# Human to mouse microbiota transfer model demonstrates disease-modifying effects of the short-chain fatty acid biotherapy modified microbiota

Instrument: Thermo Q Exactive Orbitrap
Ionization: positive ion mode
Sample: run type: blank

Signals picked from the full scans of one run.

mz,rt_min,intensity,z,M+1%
147.1687,16.05,5.9e5,-,-
254.1866,16.05,4.6e5,-,-
282.8401,16.21,4.9e5,-,-
326.0496,16.30,5.3e5,-,-
491.2476,16.48,1.0e6,-,-
246.1274,16.49,1.3e6,2,31
247.1419,16.65,6.0e5,-,-
236.1762,16.68,1.2e6,-,-
252.0483,16.71,7.7e5,1,12
162.8999,16.73,1.0e6,-,-
94.9297,16.74,6.7e6,-,-
160.9018,16.74,6.0e6,-,-
176.8758,16.76,1.1e7,-,-
146.1655,16.76,6.8e6,-,-
250.0514,16.76,6.7e6,1,8
153.9581,16.76,5.0e5,-,-
178.8739,16.77,2.4e6,-,-
232.8422,16.77,6.8e5,-,-
234.8690,16.77,5.7e5,-,-
411.1895,16.77,4.7e5,1,26
314.7880,16.79,5.1e5,-,-
243.9812,16.80,6.5e5,-,-
250.8438,16.80,6.0e5,-,-
129.1388,16.82,5.8e5,-,-
359.2379,16.84,1.9e6,2,42
188.1763,16.84,1.8e6,-,-
96.9279,16.84,1.1e6,-,-
298.8138,16.84,8.0e5,-,-
491.3003,16.84,6.5e5,1,31
137.9801,16.85,5.6e5,-,-
276.8321,16.87,6.7e5,-,-
112.9314,16.87,6.5e5,-,-
216.8683,16.88,1.1e6,-,-
194.8776,16.93,1.3e6,-,-
138.9197,16.94,5.8e5,-,-
320.0921,17.07,5.6e5,-,-
158.1655,17.15,8.7e5,-,-
102.1279,17.26,6.9e5,-,-
94.9297,17.32,2.8e6,-,-
177.1027,17.49,6.7e5,-,-
160.0761,17.56,1.6e6,-,-
178.9035,17.70,6.3e5,-,-
218.8954,17.78,6.7e5,-,-
97.9915,18.09,3.1e6,-,-
128.9537,18.10,1.8e6,-,-
96.9574,18.15,4.8e5,-,-
116.0820,18.28,3.3e6,-,-
97.9915,18.33,3.0e6,-,-
285.2415,18.42,6.0e5,-,-
97.9915,18.44,3.1e6,-,-
164.9209,18.71,7.0e5,-,-
218.9751,18.73,5.2e5,-,-
106.0864,18.78,1.4e6,-,-
142.9389,18.87,9.6e5,-,-
239.1280,19.15,4.8e5,-,-
97.9915,19.28,3.1e6,-,-
97.9915,19.53,3.4e6,-,-
96.9574,19.53,5.5e5,-,-
186.9446,19.82,5.1e5,-,-
96.9574,19.85,5.3e5,-,-
137.9843,19.90,5.2e5,-,-
202.9223,20.01,7.7e5,-,-
89.0711,20.14,5.8e5,-,-
89.0710,20.21,6.5e5,-,-
96.9574,20.25,5.6e5,-,-
96.9574,20.46,6.6e5,-,-
89.0711,20.54,7.0e5,-,-
271.0929,20.61,1.1e6,-,-
166.0901,20.67,8.9e5,-,-
162.9295,20.69,9.2e5,-,-
89.0710,20.98,7.2e5,-,-
139.0182,21.02,3.8e6,-,-
164.0673,21.02,1.1e6,-,-
124.0410,21.02,6.8e5,-,-
272.1973,21.14,6.7e5,-,-
89.0711,21.20,6.9e5,-,-
125.0381,21.22,9.0e5,-,-
180.0875,21.41,7.1e5,-,-
163.0619,21.44,5.5e5,-,-
123.0406,21.59,5.9e6,-,-
97.9915,21.59,4.5e6,-,-
141.0512,21.59,1.3e6,-,-
122.0065,21.62,5.6e5,-,-
89.0711,21.72,4.8e5,-,-
97.9915,22.23,4.2e6,-,-
155.1274,22.23,1.1e6,-,-
97.9915,22.64,4.2e6,-,-
97.9915,23.06,4.0e6,-,-
185.1278,23.54,1.5e7,-,-
184.1311,23.57,5.5e5,-,-
97.9915,24.76,4.4e6,-,-
212.0873,25.08,1.0e6,-,-
212.0790,25.37,6.1e5,-,-
212.1291,25.39,5.1e5,-,-
212.0872,25.78,1.0e6,-,-
212.1339,25.79,4.8e5,-,-
97.9915,25.91,4.6e6,-,-
212.0622,26.00,4.7e5,-,-
212.0561,26.16,4.5e5,-,-
212.1295,26.20,5.4e5,-,-
130.9331,26.26,6.5e5,-,-
97.9915,26.41,4.5e6,-,-
100.0245,26.44,6.1e5,-,-
212.0873,26.52,1.2e6,-,-
116.0021,26.54,5.0e5,-,-
188.1762,26.78,5.8e5,-,-
212.1230,26.79,5.9e5,-,-
212.0615,26.79,4.8e5,-,-
212.1295,26.84,4.8e5,-,-
96.9575,26.86,6.9e5,-,-
250.0515,27.00,1.0e6,-,-
234.0776,27.07,4.4e6,1,8
333.1471,27.07,1.0e6,1,24
208.9914,27.07,4.5e5,-,-
140.9974,27.08,9.2e5,-,-
299.1622,27.08,6.1e5,1,17
317.1727,27.10,3.7e6,1,19
221.1177,27.10,1.9e6,1,13
294.2068,27.10,1.8e6,1,20
104.0707,27.10,1.4e6,1,5
165.0551,27.11,3.3e6,1,10
161.0965,27.11,2.9e6,1,11
183.0658,27.11,2.6e6,1,11
196.9550,27.11,1.8e6,-,-
277.1803,27.11,1.6e6,1,20
296.2226,27.11,1.6e6,1,21
312.2174,27.11,1.5e6,1,21
203.1074,27.11,1.4e6,1,15
256.1547,27.11,1.0e6,-,-
123.0444,27.11,7.7e5,1,10
137.0600,27.11,5.7e5,-,-
126.1028,27.11,5.7e5,-,-
139.0505,27.11,5.6e5,-,-
101.0711,27.11,5.1e5,-,-
102.0915,27.13,2.0e6,-,-
103.0867,27.13,7.8e5,-,-
212.0790,27.13,7.2e5,-,-
226.1806,27.13,5.9e5,-,-
274.9323,27.14,1.4e6,-,-
212.0955,27.16,9.7e7,1,8
269.9770,27.16,7.1e5,-,-
171.1133,27.19,2.9e6,-,-
313.9840,27.19,7.1e5,-,-
119.0817,27.19,5.7e5,-,-
194.0852,27.24,9.0e5,1,15
217.1804,27.25,4.6e5,-,-
462.8510,27.30,8.1e5,-,-
349.2651,27.33,1.3e6,-,-
100.0758,27.33,8.1e5,-,-
195.1023,27.33,6.2e5,-,-
177.1279,27.33,5.2e5,-,-
130.1229,27.33,4.8e5,-,-
430.8885,27.33,4.6e5,-,-
224.1859,27.36,4.8e5,-,-
129.1276,27.36,4.8e5,-,-
272.2590,27.38,1.1e6,-,-
170.1180,27.38,5.6e5,-,-
271.2269,27.38,5.0e5,-,-
399.2515,27.39,5.4e5,-,-
201.1855,27.39,5.2e5,-,-
234.1856,27.41,1.9e6,-,-
462.3502,27.41,1.3e6,-,-
343.2952,27.41,1.3e6,-,-
199.1699,27.41,1.2e6,-,-
290.1869,27.41,6.6e5,-,-
349.7671,27.41,5.8e5,-,-
157.1341,27.41,5.1e5,-,-
447.9160,27.41,5.0e5,-,-
278.2131,27.42,3.6e6,1,20
209.1653,27.42,1.7e6,-,-
229.1819,27.42,1.2e6,-,-
155.1182,27.42,1.2e6,-,-
327.0089,27.42,1.1e6,-,-
365.2073,27.42,9.5e5,-,-
340.7183,27.42,8.2e5,-,-
374.2374,27.42,6.9e5,-,-
252.1594,27.42,5.9e5,-,-
156.1023,27.42,5.7e5,-,-
310.2014,27.42,5.7e5,-,-
216.1961,27.42,5.0e5,-,-
303.2077,27.42,5.0e5,-,-
406.2234,27.42,4.8e5,-,-
109.1013,27.42,4.5e5,-,-
142.0866,27.42,4.4e5,-,-
276.1962,27.44,4.6e7,1,19
163.0757,27.44,9.9e6,-,-
228.1962,27.44,4.9e6,-,-
149.0237,27.44,4.5e6,1,12
144.1386,27.44,3.8e6,1,8
177.0551,27.44,3.2e6,1,16
383.2177,27.44,2.8e6,-,-
343.1541,27.44,2.4e6,1,23
360.1814,27.44,2.4e6,1,28
340.1929,27.44,1.7e6,-,-
253.1917,27.44,1.5e6,-,-
498.3436,27.44,1.4e6,-,-
197.1292,27.44,1.2e6,-,-
275.1757,27.44,1.2e6,-,-
304.2485,27.44,1.2e6,1,32
295.2382,27.44,1.1e6,-,-
401.2476,27.44,1.1e6,-,-
234.1340,27.44,1.0e6,-,-
453.2412,27.44,9.2e5,-,-
348.2574,27.44,8.6e5,-,-
201.2049,27.44,8.3e5,-,-
271.2021,27.44,7.8e5,-,-
198.1859,27.44,7.4e5,-,-
142.1229,27.44,6.8e5,-,-
194.1547,27.44,6.5e5,-,-
154.1229,27.44,6.5e5,-,-
116.1072,27.44,6.4e5,-,-
256.2640,27.44,6.4e5,-,-
353.2070,27.44,6.3e5,-,-
270.2435,27.44,5.9e5,-,-
259.1694,27.44,5.9e5,-,-
280.2642,27.44,5.7e5,-,-
205.0865,27.44,5.5e5,-,-
117.0913,27.44,5.4e5,-,-
261.1601,27.44,4.9e5,-,-
183.1748,27.44,4.8e5,-,-
254.2483,27.44,4.7e5,-,-
327.2279,27.44,4.6e5,-,-
241.1915,27.44,4.6e5,-,-
227.1759,27.45,1.2e8,-,-
239.1284,27.45,1.1e7,1,18
158.1543,27.45,5.0e6,1,12
223.0971,27.45,3.4e6,1,16
279.1593,27.45,3.2e6,1,26
172.1700,27.45,2.3e6,-,-
238.1808,27.45,1.5e6,-,-
340.3150,27.45,1.2e6,-,-
212.1650,27.45,1.1e6,-,-
243.2070,27.45,1.1e6,-,-
254.1753,27.45,1.0e6,-,-
224.1651,27.45,8.2e5,-,-
186.1859,27.45,7.6e5,-,-
313.1760,27.45,7.4e5,-,-
244.2276,27.45,6.9e5,-,-
186.1493,27.45,6.8e5,-,-
340.4262,27.45,6.3e5,-,-
182.1182,27.45,6.0e5,-,-
223.1531,27.45,5.3e5,-,-
274.1806,27.45,5.2e5,-,-
287.2221,27.45,5.1e5,-,-
235.1805,27.45,5.0e5,-,-
286.3106,27.45,4.7e5,-,-
469.3391,27.45,4.7e5,-,-
220.1336,27.47,1.8e6,-,-
340.3382,27.47,1.1e6,-,-
166.0868,27.47,9.4e5,-,-
337.1984,27.47,6.8e5,-,-
155.1070,27.47,6.3e5,-,-
370.2337,27.47,6.3e5,-,-
247.1809,27.47,5.6e5,-,-
240.1598,27.47,5.3e5,-,-
286.2012,27.47,5.0e5,-,-
130.0866,27.47,4.7e5,-,-
200.2015,27.48,6.3e6,-,-
253.1799,27.48,7.9e5,-,-
329.0059,27.48,7.7e5,-,-
379.2374,27.48,6.3e5,-,-
249.2063,27.48,5.9e5,-,-
235.1699,27.48,5.0e5,-,-
193.1340,27.48,4.8e5,-,-
341.2627,27.50,3.2e7,-,-
341.7643,27.50,6.5e6,-,-
497.3383,27.50,3.9e6,-,-
222.1493,27.50,3.3e6,-,-
227.6776,27.50,2.7e6,-,-
340.3030,27.50,2.1e6,-,-
340.2263,27.50,2.0e6,-,-
453.4102,27.50,1.6e6,-,-
238.1444,27.50,1.3e6,-,-
453.2917,27.50,1.2e6,-,-
208.1703,27.50,1.1e6,-,-
214.1807,27.50,7.9e5,-,-
234.1486,27.50,4.8e5,-,-
679.5118,27.51,6.8e7,-,-
470.3709,27.51,4.4e7,1,27
228.1793,27.51,1.5e7,-,-
681.5183,27.51,7.2e6,-,-
217.1077,27.51,1.8e6,-,-
192.1389,27.51,1.5e6,-,-
207.1596,27.51,1.5e6,-,-
393.3126,27.51,1.4e6,-,-
227.1993,27.51,9.9e5,-,-
338.3419,27.51,9.5e5,-,-
187.1447,27.51,8.4e5,-,-
156.1386,27.51,7.2e5,-,-
340.0936,27.51,6.9e5,-,-
97.6839,27.51,5.7e5,-,-
163.1233,27.51,5.6e5,-,-
200.1649,27.51,5.3e5,-,-
308.2801,27.51,4.9e5,-,-
250.1192,27.51,4.7e5,-,-
456.3526,27.53,1.2e6,-,-
164.0792,27.53,1.1e6,-,-
215.1757,27.53,1.0e6,-,-
362.2419,27.53,9.9e5,-,-
476.3285,27.53,7.5e5,-,-
163.1333,27.53,6.8e5,-,-
222.1128,27.53,5.6e5,-,-
85.1893,27.53,4.6e5,-,-
340.2597,27.54,3.3e8,2,42
453.3442,27.54,2.2e8,1,27
696.5387,27.54,8.8e6,-,-
701.4943,27.54,3.6e6,-,-
172.1336,27.54,2.6e6,-,-
316.1890,27.54,1.5e6,-,-
123.0555,27.54,1.4e6,-,-
150.1128,27.54,1.0e6,-,-
210.1858,27.54,9.8e5,-,-
227.1525,27.54,8.7e5,-,-
105.0337,27.54,5.6e5,-,-
113.0711,27.54,4.8e5,-,-
111.0443,27.54,4.6e5,-,-
405.1993,27.56,1.2e6,-,-
292.1907,27.56,6.4e5,-,-
128.1072,27.56,4.9e5,-,-
400.2445,27.57,3.9e6,-,-
114.0915,27.57,1.7e6,-,-
200.0745,27.57,4.8e5,-,-
340.2166,27.59,2.5e6,-,-
340.2942,27.59,1.4e6,-,-
85.0640,27.59,1.1e6,-,-
248.1648,27.59,9.0e5,-,-
195.1235,27.59,6.3e5,-,-
229.2002,27.59,6.0e5,-,-
352.2531,27.59,5.2e5,-,-
455.3501,27.61,9.1e6,-,-
149.1176,27.61,8.8e5,-,-
173.1654,27.61,7.5e5,-,-
156.1135,27.61,5.2e5,-,-
250.1798,27.61,4.7e5,-,-
680.5150,27.62,2.8e7,-,-
697.5414,27.62,3.9e6,1,26
475.3257,27.62,2.1e6,-,-
340.3287,27.62,1.4e6,2,45
682.5204,27.62,1.2e6,-,-
453.2586,27.62,7.6e5,-,-
453.4502,27.62,7.6e5,-,-
227.2136,27.62,6.2e5,-,-
100.1125,27.64,7.8e5,-,-
129.1025,27.64,6.9e5,-,-
219.0476,27.64,5.7e5,-,-
202.2171,27.64,5.1e5,-,-
452.3573,27.64,4.8e5,-,-
316.2858,27.64,4.8e5,-,-
225.1967,27.65,3.2e6,1,12
277.2299,27.65,2.2e6,2,31
180.1025,27.65,1.2e6,-,-
113.3347,27.65,6.3e5,-,-
250.0514,27.67,4.7e5,-,-
171.1496,27.68,9.0e5,-,-
384.2216,27.68,7.7e5,-,-
236.0743,27.70,1.1e6,-,-
209.1550,27.70,4.6e5,-,-
342.2660,27.73,1.1e6,-,-
454.8490,27.73,5.8e5,-,-
253.0470,27.76,7.5e5,-,-
340.7179,27.76,6.7e5,-,-
453.4482,27.76,5.7e5,-,-
178.1232,27.76,4.6e5,-,-
340.1911,27.77,1.2e6,-,-
340.3391,27.77,7.7e5,-,-
453.2377,27.77,5.5e5,-,-
343.3062,27.79,6.4e5,-,-
218.1545,27.81,6.7e5,-,-
198.0048,27.84,1.2e6,-,-
234.9180,28.05,5.9e5,-,-
340.6907,28.05,5.7e5,-,-
340.8051,28.11,7.0e5,-,-
340.3284,28.13,1.5e6,2,42
453.4496,28.13,7.0e5,-,-
453.2213,28.13,5.1e5,-,-
340.6811,28.13,4.7e5,-,-
453.2585,28.13,4.5e5,-,-
97.9915,28.14,4.9e5,-,-
343.3065,28.16,8.7e5,-,-
340.1796,28.17,1.3e6,-,-
235.9134,28.19,5.2e5,-,-
340.3413,28.21,1.1e6,-,-
112.0871,28.24,9.3e5,-,-
351.7518,28.25,1.8e6,-,-
340.1901,28.27,1.6e6,-,-
404.2341,28.27,4.9e5,-,-
233.9153,28.28,6.0e5,-,-
271.2267,28.28,5.3e5,-,-
340.4279,28.28,5.3e5,-,-
498.3208,28.33,5.1e5,-,-
340.3282,28.34,1.6e6,2,41
340.2040,28.34,1.2e6,-,-
340.7179,28.34,8.5e5,-,-
453.2593,28.34,6.0e5,-,-
698.5446,28.39,8.9e5,-,-
453.8457,28.42,6.6e6,-,-
331.2545,28.42,2.8e6,-,-
130.9668,28.44,5.6e5,-,-
362.2417,28.45,6.1e5,-,-
702.4960,28.47,1.1e6,-,-
